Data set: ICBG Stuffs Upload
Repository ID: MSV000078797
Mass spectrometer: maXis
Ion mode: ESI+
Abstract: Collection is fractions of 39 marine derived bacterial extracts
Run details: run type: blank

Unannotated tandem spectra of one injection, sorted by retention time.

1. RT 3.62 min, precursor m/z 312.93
312.93:64 311.20:32 300.41:45 296.89:28 294.93:36 294.91:100 286.93:31 279.43:47 276.91:88 266.41:34 261.89:30 260.92:28 258.92:30 258.89:79 257.21:36 246.90:34 234.94:36 233.05:36 232.93:39 232.43:26 228.91:26 225.93:36 220.12:27 197.08:37 194.95:36 193.91:31 192.91:26 187.06:34 178.93:28 176.94:40 142.88:28 134.94:29 124.97:28 108.73:31 83.00:45 55.05:33

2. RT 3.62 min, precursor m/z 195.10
192.98:52 188.98:31 186.93:39 177.39:13 175.97:43 174.98:100 160.45:17 156.97:35 154.95:27 152.98:38 150.12:55 138.96:43 135.47:12 134.99:27 134.94:38 133.03:32 121.55:24 120.95:32 116.93:31 107.92:30 100.95:42 79.13:61 54.98:14

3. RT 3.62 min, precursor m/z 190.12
174.97:46 172.98:47 168.95:28 156.96:100 151.46:18 148.00:38 134.94:24 129.98:45 129.06:22 116.94:37 97.96:38 82.17:36

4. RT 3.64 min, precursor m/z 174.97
174.97:100 173.00:16 172.96:17 164.96:23 162.36:18 159.05:15 158.97:26 157.96:16 156.96:74 152.99:14 145.95:13 140.95:14 139.96:22 138.95:69 137.96:14 137.00:12 136.93:14 133.98:15 129.33:14 124.98:47 123.27:13 121.60:12 120.96:55 118.97:12 116.94:19 116.48:27 114.01:14 106.99:12 106.83:14 104.07:14 97.23:17 67.72:18 64.37:16 61.46:15 61.00:19 59.06:12

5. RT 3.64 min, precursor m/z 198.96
197.09:23 195.00:23 192.98:27 188.98:25 178.95:25 176.98:100 175.98:25 174.98:49 174.91:28 173.95:23 166.44:26 158.97:24 157.96:32 156.96:49 156.08:21 152.96:25 146.92:30 142.00:39 140.96:25 140.05:27 139.85:28 138.96:30 138.64:24 136.93:25 131.97:20 122.95:51 120.56:34 116.92:23 115.95:24 105.34:35 100.33:25 80.65:20 79.08:22 63.29:35 57.74:20 53.73:41

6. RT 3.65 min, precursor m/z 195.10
195.00:7 193.00:19 188.99:21 176.94:22 174.98:100 170.98:22 156.97:25 156.96:43 152.95:16 149.96:21 138.96:22 135.04:19 134.94:20 132.92:19 128.03:27 123.86:24 121.03:9 120.95:48 117.37:24 116.93:23 109.00:19 92.03:20 46.39:28

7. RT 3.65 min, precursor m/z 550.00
547.02:66 543.91:58 527.91:58 505.86:56 474.95:56 458.80:58 453.92:56 433.95:66 380.76:59 368.48:72 348.47:64 339.46:70 334.47:100 322.86:66 320.91:56 312.45:95 310.89:75 273.05:59 272.45:72 254.91:64 247.92:62 245.05:61 237.00:70 235.44:56 232.99:53 170.97:78 166.95:94 166.02:69 147.95:62 129.45:94 123.67:55 121.97:78 115.96:70 113.96:70 108.41:61 91.50:70

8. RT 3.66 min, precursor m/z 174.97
174.98:66 173.47:17 172.98:19 158.95:11 157.95:13 156.96:71 152.97:12 151.03:13 150.97:17 148.95:18 144.98:13 142.98:15 140.95:22 138.95:100 135.57:17 135.04:12 134.97:16 134.94:15 133.98:39 133.96:16 132.39:15 126.48:13 124.97:14 122.96:26 120.95:16 120.93:12 117.95:13 116.71:14 115.97:35 111.41:16 106.97:15 106.18:14 97.96:15 93.97:15 72.70:13 68.35:20

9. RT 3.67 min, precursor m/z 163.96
163.97:18 156.97:23 145.95:30 143.98:32 143.41:8 143.33:13 142.98:100 142.96:32 134.98:37 134.48:31 133.98:58 133.88:41 132.78:32 125.64:10 125.40:13 124.98:44 124.62:22 123.99:30 119.98:38 118.95:22 116.93:46 116.89:26 115.97:30 97.96:42 88.95:33

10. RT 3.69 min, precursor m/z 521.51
453.95:64 450.99:35 433.94:42 430.95:34 422.75:34 413.90:30 407.51:31 351.95:30 350.78:34 339.97:37 339.48:54 337.49:57 331.96:32 330.96:44 330.62:32 321.93:100 312.46:35 302.45:48 285.75:36 283.46:30 268.00:34 266.92:30 254.96:36 249.90:39 248.06:36 247.93:55 235.47:35 232.92:34 229.92:38 203.47:38 186.98:34 175.99:73 171.01:30 161.99:32 153.01:36 53.62:31

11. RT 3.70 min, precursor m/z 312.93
312.93:33 309.91:20 297.92:31 296.93:16 296.90:31 296.87:23 295.91:31 295.88:12 294.92:100 290.89:23 282.92:33 277.90:29 276.94:29 276.90:30 264.91:31 260.89:31 258.89:54 254.91:30 253.67:16 250.86:38 248.93:19 246.90:27 242.76:41 236.99:18 229.38:24 228.89:24 227.88:29 219.93:24 211.07:22 208.45:42 188.98:29 183.07:31 170.93:25 136.93:30 133.11:24 112.13:31

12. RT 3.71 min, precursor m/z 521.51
497.36:46 456.93:52 454.93:72 442.50:57 433.94:100 416.85:49 413.93:45 395.49:75 386.49:44 368.99:42 368.46:50 358.46:44 351.82:47 348.48:51 341.01:61 340.98:48 339.97:44 329.98:44 329.48:69 320.92:50 318.93:43 312.46:81 302.58:42 292.48:51 259.93:50 256.97:68 256.45:53 235.47:54 171.01:50 168.98:45 161.04:48 150.97:71 140.56:47 95.01:43 71.14:42 61.66:43

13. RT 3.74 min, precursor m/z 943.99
944.15:14 943.99:100 941.63:25 940.14:13 925.01:9 902.03:24 902.02:15 898.71:35 831.56:17 827.93:21 822.11:27 782.67:17 777.70:29 769.97:20 748.78:25 748.65:17 679.00:25 677.97:23 666.80:16 566.93:28 565.96:15 545.99:25 498.47:42 474.94:32 451.49:34 434.00:29 424.96:28 424.46:24 404.49:32 395.83:15 395.48:26 395.20:22 339.90:27 339.48:26 255.47:30 62.12:30

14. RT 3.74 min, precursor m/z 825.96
825.97:100 822.00:21 777.55:22 713.98:20 710.13:21 694.96:19 693.95:20 666.84:20 660.70:22 642.00:22 599.64:21 575.72:17 559.94:25 545.95:17 487.94:20 470.90:17 469.92:24 467.91:20 461.85:26 461.43:20 447.92:30 431.96:17 405.88:23 365.93:18 337.96:19 337.89:21 321.94:23 283.15:18 265.91:17 264.89:21 263.90:21 259.94:22 256.92:22 252.94:22 249.00:18 241.64:17

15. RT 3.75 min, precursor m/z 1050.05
1050.02:9 1048.00:4 1028.94:7 1027.98:13 1026.01:11 1023.96:9 1008.05:7 1007.05:11 1006.99:8 1006.03:10 1005.93:19 983.94:12 943.99:22 940.36:15 939.60:9 790.01:9 575.46:11 524.38:10 513.96:12 233.15:9 228.16:14 144.20:5 130.16:18 130.05:15 129.81:7 129.28:8 129.05:100

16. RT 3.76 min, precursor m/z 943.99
944.19:12 943.99:100 901.99:19 883.00:12 815.39:13 791.00:16 789.98:13 786.29:14 727.79:11 711.65:14 704.66:14 680.13:21 678.00:16 568.77:12 566.94:17 545.98:12 527.93:19 517.52:15 510.21:13 507.99:13 507.50:16 498.51:21 489.97:11 480.53:19 451.49:19 428.46:15 424.47:17 395.50:13 386.49:14 361.04:18 348.49:17 312.39:28 306.88:13 292.48:21 256.98:12 156.29:13

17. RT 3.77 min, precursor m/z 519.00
502.84:58 454.95:56 453.94:81 451.49:44 433.96:48 431.94:51 423.33:64 413.89:55 407.82:59 406.51:45 385.49:57 376.47:47 368.97:53 358.46:56 348.48:100 339.48:79 337.23:56 330.61:52 329.49:49 323.88:58 321.93:45 318.93:53 312.48:57 310.88:44 306.87:44 299.91:55 292.48:56 268.48:69 258.94:46 256.45:54 247.96:52 243.91:56 190.44:47 175.99:81 153.00:56 106.02:43

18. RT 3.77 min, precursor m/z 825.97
826.14:13 825.95:100 824.09:15 822.03:13 722.77:15 711.67:16 694.29:13 694.04:17 693.97:21 693.93:13 658.36:13 607.64:14 582.94:14 581.94:19 570.04:15 565.97:16 518.60:15 471.91:23 470.93:13 458.94:14 454.93:14 449.94:16 420.74:16 384.87:13 361.64:13 358.88:13 357.90:18 337.91:14 335.90:17 276.08:14 254.94:22 247.90:13 222.87:17 111.97:13 51.94:15 50.05:16

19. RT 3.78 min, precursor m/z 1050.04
1028.76:19 1024.05:9 1006.93:9 1005.97:17 1001.94:10 984.58:11 959.52:9 943.97:14 872.27:7 789.55:9 769.91:7 763.39:13 634.73:11 622.91:13 544.79:14 513.26:24 509.82:12 307.81:3 301.08:10 300.13:13 223.12:18 218.36:17 131.06:16 130.06:14 129.05:100 87.42:14 77.97:13

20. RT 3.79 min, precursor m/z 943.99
943.99:100 923.09:23 921.98:10 903.01:17 877.35:27 868.59:22 823.05:24 790.04:26 789.96:30 773.51:14 708.82:17 679.95:12 677.97:23 676.59:20 655.46:23 607.27:23 580.77:36 565.95:41 508.99:24 499.03:14 498.99:33 498.49:35 456.28:4 451.98:35 451.49:31 443.01:8 442.48:41 410.23:24 395.49:30 377.48:21 282.47:42 252.15:27 150.97:31 131.03:43 107.29:11

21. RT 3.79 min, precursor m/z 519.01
453.96:51 442.49:45 423.76:55 399.15:43 395.48:100 388.37:54 386.47:53 375.92:41 348.49:51 342.93:69 339.47:59 335.12:52 329.47:54 320.92:64 312.46:50 300.19:59 299.94:47 290.90:45 283.46:44 282.48:55 261.92:50 256.99:52 256.97:48 243.91:52 229.96:44 228.91:53 212.91:44 205.02:48 156.40:46 134.99:55 95.01:45 93.60:54 83.20:55 72.38:45 71.90:42 53.02:46

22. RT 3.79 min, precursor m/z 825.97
826.16:14 826.10:27 825.96:100 823.00:12 719.64:12 695.93:20 693.95:15 677.97:13 666.77:16 605.87:18 584.92:14 583.94:13 565.98:16 564.96:14 561.98:16 471.91:12 468.93:15 464.85:12 462.74:14 449.92:14 447.92:14 431.97:16 423.79:14 411.92:12 385.75:14 378.91:14 351.05:14 339.89:13 330.95:12 317.92:14 284.95:19 263.91:16 262.88:14 256.96:18 186.03:12 48.66:14

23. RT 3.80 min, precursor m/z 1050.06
1047.98:14 1013.93:14 1007.95:28 1006.98:16 1005.98:12 1005.93:17 983.97:19 943.97:22 922.00:16 894.68:12 893.71:14 812.66:13 796.20:32 777.28:8 777.23:12 775.01:11 774.24:11 773.65:13 757.18:7 733.96:19 609.52:24 501.33:16 422.18:16 418.43:22 400.90:22 371.27:17 249.35:8 223.96:9 148.98:15 130.06:4 129.09:17 129.05:100 128.01:21 113.92:9 79.30:9 50.95:23

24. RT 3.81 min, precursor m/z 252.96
252.96:37 236.95:19 235.95:22 234.95:100 233.97:10 230.94:10 226.93:11 218.95:11 217.94:11 217.46:12 216.94:40 215.95:10 209.92:16 200.92:10 199.94:18 199.51:11 198.93:63 197.89:11 192.97:11 188.41:13 183.92:16 182.92:13 181.92:11 180.92:40 178.91:10 176.94:13 175.99:10 174.99:11 172.97:14 161.63:11 158.63:11 138.96:10 135.97:13 131.71:15 124.99:13 120.96:12

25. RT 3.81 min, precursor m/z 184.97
174.98:30 173.46:32 172.97:32 170.97:34 163.97:15 159.01:18 156.97:28 153.02:19 152.98:21 145.95:12 144.21:19 143.99:27 142.98:29 140.83:11 138.96:15 136.96:30 136.90:24 135.17:13 134.98:36 134.94:25 134.74:14 133.98:100 132.90:23 126.96:29 124.97:30 120.95:23 116.97:20 116.93:23 115.97:38 107.96:34 106.97:36 106.96:19 103.41:23 97.96:27 88.95:26 87.48:33

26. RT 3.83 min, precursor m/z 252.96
252.95:38 247.30:12 243.00:12 239.94:14 236.95:15 235.94:13 234.95:100 230.94:18 221.92:16 216.94:54 212.97:15 212.92:16 209.92:12 209.73:15 206.94:18 201.92:14 200.91:13 198.92:97 194.99:15 194.91:12 184.98:13 183.94:12 180.92:29 178.93:12 172.96:14 169.93:12 166.38:14 159.00:12 156.97:13 154.91:13 138.96:17 131.86:14 128.99:15 119.05:12 58.10:18 57.47:14

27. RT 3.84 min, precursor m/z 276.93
271.95:22 254.97:21 242.92:32 239.93:28 236.90:21 235.95:77 234.95:100 222.02:29 219.93:26 216.95:56 216.89:30 212.92:26 212.03:24 209.00:21 206.91:22 205.94:31 201.92:42 200.93:30 199.92:23 198.93:32 189.15:22 188.97:26 182.92:27 180.95:25 180.91:21 172.03:19 170.97:28 152.95:22 149.01:20 134.95:31 132.90:35 116.94:35 97.97:22 62.90:22 60.45:24 58.65:22

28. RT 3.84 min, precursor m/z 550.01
525.86:57 509.91:48 479.81:61 471.36:59 462.97:49 438.86:45 436.80:48 431.92:47 429.96:53 411.94:57 410.85:53 409.53:67 402.89:45 395.50:48 387.51:42 377.48:42 376.82:42 368.88:43 367.97:51 350.00:53 341.93:71 340.88:69 339.48:42 331.86:55 319.95:47 312.46:51 276.94:47 247.94:71 202.97:45 199.34:52 175.99:100 151.01:46 142.98:48 116.17:86 115.96:48 63.08:46

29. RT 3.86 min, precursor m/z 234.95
234.95:100 234.63:17 232.95:20 232.75:21 223.93:17 216.93:35 213.13:20 212.94:19 208.93:56 204.95:17 201.96:17 201.45:26 200.94:40 200.90:17 199.94:16 198.92:19 191.94:18 180.92:28 176.94:16 173.94:16 168.93:19 161.96:19 145.96:18 143.98:19 142.99:19 141.23:24 138.96:18 134.49:17 125.94:16 117.59:17 116.91:16 112.92:16 102.51:19 94.83:16 94.31:16 92.06:17

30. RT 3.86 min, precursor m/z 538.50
472.95:40 468.68:42 465.20:43 454.94:41 451.49:44 442.03:41 433.95:41 433.92:43 414.47:51 412.97:42 410.84:43 404.50:69 395.48:94 386.46:45 374.87:48 370.97:40 360.93:45 358.47:53 342.93:49 339.90:46 339.47:100 339.00:46 330.46:100 329.47:50 321.92:83 312.48:62 311.47:57 291.48:41 265.45:50 249.96:41 188.99:58 167.94:41 157.35:58 150.97:52 101.22:56 95.01:39
